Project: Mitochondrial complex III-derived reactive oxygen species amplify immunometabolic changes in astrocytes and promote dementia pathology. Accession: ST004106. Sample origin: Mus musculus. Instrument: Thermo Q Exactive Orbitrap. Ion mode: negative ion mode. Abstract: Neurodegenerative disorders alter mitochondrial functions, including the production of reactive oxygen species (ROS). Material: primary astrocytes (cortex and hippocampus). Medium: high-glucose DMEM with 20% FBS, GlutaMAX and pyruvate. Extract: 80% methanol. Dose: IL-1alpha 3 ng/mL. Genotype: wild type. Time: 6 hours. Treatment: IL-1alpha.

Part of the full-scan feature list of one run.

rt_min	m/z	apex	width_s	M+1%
8.90	446.136	4.2e4	10	-
8.90	365.169	3.8e4	7	-
8.90	141.023	3.4e4	56	-
8.90	197.057	3.4e4	118	-
8.90	160.907	3.0e4	6	-
8.90	132.038	2.8e4	14	-
8.90	364.146	2.8e4	7	-
8.90	119.039	2.2e4	16	-
8.92	239.077	1.9e5	18	12
8.92	208.119	1.9e5	9	-
8.92	149.045	1.8e5	15	-
8.92	198.090	1.0e5	9	-
8.92	464.240	9.3e4	7	-
8.92	346.161	4.8e4	7	-
8.92	283.166	4.7e4	9	-
8.92	199.072	3.4e4	26	-
8.92	546.229	3.1e4	6	-
8.92	528.138	2.4e4	11	-
8.92	159.102	2.4e4	114	-
8.94	144.030	1.4e5	26	-
8.94	261.046	1.3e5	21	-
8.94	201.016	9.8e4	36	-
8.94	319.143	8.6e4	7	-
8.94	205.052	6.1e4	18	-
8.94	383.122	5.9e4	15	-
8.94	238.025	5.8e4	15	-
8.94	95.014	5.2e4	21	-
8.94	567.188	5.1e4	9	-
8.94	272.054	5.0e4	16	-
8.94	202.048	3.8e4	15	-
8.94	265.044	3.8e4	15	-
8.94	298.033	3.2e4	10	-
8.94	324.093	3.1e4	5	-
8.94	200.087	2.8e4	6	-
8.94	195.015	2.5e4	14	-
8.94	120.020	2.4e4	62	-
8.94	192.034	2.4e4	7	-
8.96	259.129	1.3e5	14	-
8.96	344.072	6.6e4	18	-
8.96	405.055	5.9e4	25	-
8.96	443.131	5.8e4	15	-
8.96	277.033	4.7e4	27	-
8.96	284.051	3.8e4	17	-
8.96	203.067	3.0e4	10	-
8.96	119.050	3.0e4	11	-
8.96	205.027	2.8e4	88	-
8.96	199.098	2.5e4	83	-
8.98	465.112	3.0e4	13	-
8.98	173.012	2.5e4	7	-
9.00	403.057	2.3e5	26	-
9.00	231.036	1.7e5	23	-
9.00	218.033	1.4e5	17	-
9.00	171.015	1.3e5	18	-
9.00	344.060	8.8e4	21	-
9.00	442.120	8.5e4	17	-
9.00	324.075	8.3e4	17	-
9.00	323.065	5.8e4	15	-
9.00	182.070	4.5e4	17	-
9.00	299.073	4.3e4	21	-
9.00	215.043	3.8e4	17	-
9.00	83.014	3.0e4	30	-
9.00	141.004	2.7e4	16	-
9.00	359.023	2.4e4	11	-
9.00	162.056	2.4e4	75	-
9.03	404.081	1.4e5	18	27
9.03	261.059	1.0e5	23	-
9.03	403.070	9.4e4	26	-
9.03	343.049	8.3e4	25	-
9.03	464.089	6.4e4	26	49
9.03	524.108	4.6e4	17	46
9.03	171.027	4.3e4	21	-
9.03	226.083	3.9e4	11	-
9.03	171.077	3.3e4	17	-
9.03	360.034	2.9e4	23	-
9.03	169.050	2.4e4	28	-
9.05	89.022	2.8e4	15	-
9.05	278.981	2.3e4	12	-
9.07	306.968	7.6e4	15	-
9.07	185.022	4.8e4	14	-
9.07	361.007	3.9e4	15	-
9.11	114.935	2.7e4	16	-
9.13	150.023	3.7e4	9	-
9.15	201.017	8.7e4	40	-
9.15	485.047	7.3e4	21	-
9.15	486.049	4.2e4	24	-
9.15	175.072	4.2e4	11	-
9.15	197.045	3.3e4	99	-
9.15	303.023	2.4e4	20	-
9.15	441.014	2.3e4	15	-
9.17	425.040	2.3e5	29	41
9.17	168.078	1.3e5	11	-
9.17	591.013	4.5e4	13	-
9.17	508.044	3.7e4	27	-
9.17	448.036	2.8e4	31	-
9.17	346.011	2.3e4	18	-
9.19	487.045	3.6e4	20	-
9.19	567.049	3.3e4	27	-
9.19	509.040	2.8e4	19	-
9.19	173.957	2.6e4	32	-
9.19	593.011	2.2e4	11	-
9.21	238.981	1.1e5	38	-
9.21	195.906	4.5e4	27	-
9.21	285.033	3.8e4	97	-
9.21	463.008	2.7e4	34	-
9.24	447.034	8.4e4	33	-
9.24	366.033	6.2e4	37	-
9.24	181.063	5.4e4	6	-
9.24	402.974	3.0e4	29	-
9.24	200.056	2.9e4	39	-
9.24	255.096	2.9e4	6	-
9.24	531.003	2.4e4	22	-
9.26	173.093	2.5e5	13	-
9.26	114.031	1.8e5	17	-
9.26	507.042	9.6e4	27	-
9.26	97.004	6.5e4	19	-
9.26	320.971	4.5e4	33	-
9.26	158.033	4.5e4	15	-
9.26	142.025	4.1e4	103	-
9.26	315.104	3.0e4	8	-
9.26	239.027	2.8e4	15	-
9.26	352.092	2.7e4	36	-
9.26	592.013	2.5e4	15	-
9.28	102.056	3.1e5	27	-
9.28	239.040	2.0e5	15	-
9.28	299.048	1.2e5	17	19
9.28	381.051	9.8e4	17	28
9.28	145.062	5.9e4	14	-
9.28	321.042	5.5e4	17	-
9.28	140.010	5.4e4	20	-
9.28	487.076	5.2e4	18	-
9.28	324.085	4.7e4	17	-
9.28	135.945	3.8e4	47	-
9.28	325.080	3.8e4	18	-
9.28	163.061	3.7e4	32	-
9.28	117.929	3.6e4	49	-
9.28	463.054	3.2e4	17	-
9.28	232.979	3.2e4	32	-
9.28	154.947	2.4e4	29	-
9.30	171.066	1.6e5	20	-
9.30	238.093	1.4e5	26	11
9.30	220.032	3.4e4	15	-
9.30	265.060	3.3e4	14	-
9.32	173.057	4.5e4	15	-
9.32	214.995	4.2e4	11	-
9.32	136.048	3.4e4	55	-
9.32	162.031	3.0e4	43	-
9.32	127.076	2.9e4	28	-
9.34	157.025	1.3e5	11	-
9.34	258.984	1.3e5	18	-
9.34	370.140	1.0e5	10	-
9.34	193.013	4.0e4	11	-
9.34	340.987	3.8e4	14	-
9.34	209.066	2.8e4	24	-
9.34	119.947	2.7e4	22	-
9.34	488.078	2.3e4	13	-
9.36	371.136	3.3e5	10	13
9.36	263.062	2.3e5	18	15
9.36	241.093	1.5e5	18	-
9.36	358.110	9.7e4	11	24
9.36	158.910	7.2e4	24	-
9.36	440.113	4.7e4	10	-
9.36	114.936	3.5e4	17	-
9.36	159.041	2.8e4	29	-
9.38	323.083	2.4e5	19	-
9.38	298.102	1.1e5	10	-
9.38	285.045	1.0e5	17	-
9.38	405.073	9.7e4	17	38
9.38	345.065	5.9e4	18	-
9.38	279.048	3.3e4	18	-
9.38	361.039	3.2e4	14	-
9.38	284.049	2.6e4	20	-
9.38	398.177	2.4e4	6	-
9.43	181.064	5.5e4	19	-
9.43	121.041	2.7e4	39	-
9.45	194.906	2.6e5	27	-
9.45	172.958	2.3e5	36	-
9.45	235.953	7.1e4	24	-
9.45	272.062	5.9e4	20	-
9.45	178.960	4.9e4	45	-
9.45	239.060	3.4e4	18	-
9.47	170.997	1.1e5	22	-
9.47	208.934	9.6e4	28	-
9.47	150.019	3.0e4	95	-
9.47	272.883	2.2e4	5	-
9.49	201.036	4.9e4	18	-
9.49	210.931	4.3e4	28	-
9.51	111.031	2.3e4	38	-
9.53	342.966	4.1e4	19	-
9.53	175.072	3.5e4	14	-
9.53	247.040	3.0e4	20	-
9.53	132.057	2.8e4	35	-
9.53	91.030	2.6e4	27	-
9.53	173.045	2.5e4	41	-
9.53	136.051	2.5e4	33	-
9.55	181.029	2.1e5	13	-
9.55	223.020	1.8e5	37	-
9.55	260.963	7.8e4	36	-
9.55	135.056	2.5e4	109	-
9.58	178.973	1.4e5	34	-
9.58	164.039	9.6e4	16	-
9.58	260.981	5.2e4	18	-
9.58	305.023	5.0e4	37	-
9.58	252.066	4.1e4	11	-
9.58	485.061	2.7e4	10	-
9.60	463.078	4.6e4	14	-
9.60	320.984	2.4e4	18	-
9.62	403.057	1.2e5	15	39
9.62	403.070	8.8e4	14	-
9.62	343.049	7.9e4	14	-
9.62	359.023	5.4e4	14	-
9.62	201.037	4.9e4	12	-
9.62	283.015	4.5e4	14	-
9.62	365.019	4.1e4	9	-
9.62	223.007	3.8e4	13	-
9.62	425.052	3.8e4	10	-
9.64	261.046	3.6e5	15	14
9.64	141.004	2.2e5	15	-
9.64	321.080	1.1e5	17	-
9.64	153.018	6.0e4	27	-
9.64	368.124	4.9e4	18	-
9.64	171.015	4.1e4	17	-
9.64	215.018	3.5e4	8	-
9.64	196.028	3.1e4	8	-
9.64	171.027	3.0e4	14	-
9.64	143.002	2.9e4	17	-
9.64	101.009	2.4e4	13	-
9.66	278.981	6.0e4	15	-
9.66	92.025	2.6e4	23	-
9.68	369.120	2.1e5	16	12
9.68	323.064	6.2e4	22	-
9.68	275.054	4.8e4	12	-
9.68	165.019	3.5e4	49	-
9.68	85.014	3.3e4	14	-
9.68	72.009	2.3e4	11	-
9.68	170.082	2.3e4	21	-
9.70	360.087	2.2e5	13	13
9.70	463.093	1.1e5	9	-
9.70	187.097	1.1e5	30	-
9.70	261.058	9.1e4	15	-
9.70	322.069	8.4e4	14	-
9.70	231.036	5.2e4	16	-
9.70	480.123	5.1e4	5	-
9.70	540.131	4.6e4	8	-
9.70	216.013	3.6e4	194	-
9.70	142.005	2.8e4	11	-
9.70	480.109	2.3e4	7	-
9.72	348.086	7.3e4	10	-
9.72	231.978	7.2e4	16	-
9.72	211.039	4.9e4	13	-
9.72	133.052	3.7e4	24	-
9.72	162.056	2.4e4	10	-
9.72	125.900	2.3e4	36	-
9.74	78.959	3.7e4	51	-
9.74	119.039	2.6e4	30	-
9.76	145.098	1.3e5	5	-
9.76	145.062	1.1e5	11	-
9.76	234.975	9.3e4	11	-
9.76	124.007	7.6e4	5	-
9.76	173.104	7.0e4	4	-
9.76	232.975	3.0e4	16	-
9.78	354.072	2.2e5	21	-
9.78	325.161	5.3e4	7	-
9.78	201.038	3.9e4	6	-
9.80	436.158	2.9e5	13	-
9.80	203.103	2.1e5	7	-
9.80	179.047	1.9e5	15	-
9.80	285.083	1.7e5	6	-
9.80	282.033	1.6e5	6	-
9.80	319.090	1.5e5	15	-
9.80	253.009	1.5e5	17	-
9.80	274.177	1.2e5	12	-
9.80	344.101	8.5e4	11	-
9.80	655.220	7.7e4	7	-
9.80	104.035	7.5e4	30	-
9.80	179.045	7.0e4	12	-
9.80	169.098	6.6e4	20	-
9.80	832.298	6.5e4	6	-
9.80	715.229	6.2e4	8	-
9.80	114.936	5.7e4	15	-
9.80	115.028	5.7e4	8	-
9.80	156.998	5.7e4	13	-
9.80	427.125	4.9e4	5	-
9.80	123.028	4.9e4	80	-
9.80	462.096	4.7e4	19	-
9.80	385.115	4.3e4	6	-
9.80	113.028	4.0e4	12	-
9.80	454.240	3.8e4	11	-
9.80	122.976	3.8e4	28	-
9.80	338.098	3.8e4	10	-
9.80	132.868	3.8e4	50	-
9.80	243.048	3.1e4	6	-
9.82	496.179	3.5e5	13	16
9.82	171.006	3.0e5	14	-
9.82	294.069	2.6e5	15	-
9.82	753.282	2.3e5	11	36
9.82	318.095	2.1e5	12	-
9.82	830.321	1.2e5	7	25
9.82	217.119	1.1e5	6	-
9.82	346.126	8.1e4	12	-
9.82	220.082	8.0e4	13	-
9.82	239.115	7.9e4	14	-
9.82	341.120	7.7e4	9	-
9.82	79.031	7.5e4	12	-
9.82	197.022	6.4e4	13	-
9.82	381.187	6.3e4	7	-
9.82	119.039	5.6e4	19	-
9.82	158.910	5.6e4	5	-
9.82	132.066	5.6e4	11	-
9.82	257.043	3.8e4	13	-
9.82	171.077	3.7e4	13	-
9.82	169.025	3.5e4	48	-
9.82	196.061	3.4e4	55	-
9.82	116.934	2.9e4	26	-
9.82	129.013	2.8e4	12	-
9.84	428.108	8.3e4	9	-
9.84	308.074	4.0e4	11	-
9.84	247.093	3.0e4	9	-
9.84	91.030	2.4e4	5	-
9.88	600.225	2.8e4	6	-
9.90	644.267	2.3e5	13	20
9.90	161.056	1.6e5	14	-
9.90	308.098	1.6e5	24	-
9.90	901.369	1.1e5	9	-
9.90	328.116	8.7e4	17	-
9.90	529.176	7.3e4	13	-
9.90	267.072	5.5e4	18	-
9.90	215.092	5.4e4	27	-
9.90	726.269	5.2e4	5	-
9.90	215.046	4.4e4	24	-
9.90	78.959	4.1e4	12	-
9.90	232.094	4.1e4	8	-
9.90	693.263	2.9e4	11	-
9.92	311.109	3.3e5	8	-
9.92	132.030	3.2e5	13	-
9.92	245.114	2.8e5	14	8
9.92	316.097	1.7e5	23	-
9.92	469.168	1.7e5	11	-
9.92	141.980	8.6e4	11	-
9.92	824.330	8.5e4	6	-
9.92	212.053	8.2e4	9	-
9.92	775.337	7.3e4	7	-
9.92	293.076	6.0e4	13	-
9.92	253.093	5.1e4	7	-
9.92	152.044	5.1e4	12	-
9.92	360.122	5.1e4	25	-
9.92	91.778	4.7e4	21	-
9.92	142.025	3.7e4	17	-
9.92	226.065	3.5e4	16	-
9.92	166.062	3.4e4	13	-
9.92	188.056	3.2e4	75	-
9.92	283.068	2.9e4	11	-
9.94	272.073	1.8e5	12	-
9.94	343.122	1.0e5	6	-
9.94	442.167	6.3e4	8	-
9.94	171.041	2.3e4	13	-
9.96	190.072	2.7e5	19	-
9.96	179.062	1.4e5	15	-
9.96	121.031	7.9e4	235	-
9.96	209.066	5.6e4	20	-
9.96	228.039	5.0e4	7	-
9.96	88.012	4.1e4	20	-
9.96	551.171	3.6e4	7	-
9.98	211.082	2.0e5	11	-
9.98	330.140	1.4e5	8	-
9.98	342.119	9.0e4	7	-
9.98	402.159	8.9e4	6	-
9.98	179.035	8.9e4	18	-
9.98	540.216	7.3e4	7	-
9.98	188.020	7.0e4	8	-
9.98	321.080	6.0e4	9	-
9.98	139.999	3.7e4	14	-
10.00	118.045	2.3e5	15	-
10.00	135.035	1.6e5	8	-
10.00	118.016	1.5e5	13	-
10.00	298.091	1.3e5	14	-
10.00	162.041	1.1e5	9	-
10.00	399.131	9.9e4	13	-
10.00	517.165	9.8e4	8	-
10.00	345.142	9.6e4	9	-
10.00	290.088	8.7e4	9	-
10.00	328.125	7.8e4	6	-
10.00	413.113	7.1e4	5	-
10.00	150.056	5.3e4	11	-
10.00	134.988	4.9e4	7	-
10.00	200.067	4.2e4	6	-
10.02	307.113	3.4e5	9	18
10.02	411.164	2.0e5	11	-
10.02	390.148	1.2e5	7	-
10.02	250.021	1.0e5	8	-
10.02	119.025	6.3e4	4	-
10.02	176.035	5.2e4	15	-
10.02	397.115	5.2e4	8	-
10.02	153.019	4.3e4	32	-
10.02	125.018	2.6e4	9	-
10.04	118.054	3.6e5	18	13
10.04	305.103	3.4e5	12	-
10.04	179.064	1.9e5	31	-
10.04	259.004	1.8e5	12	-
10.04	118.043	1.8e5	7	-
10.04	189.076	1.4e5	11	-
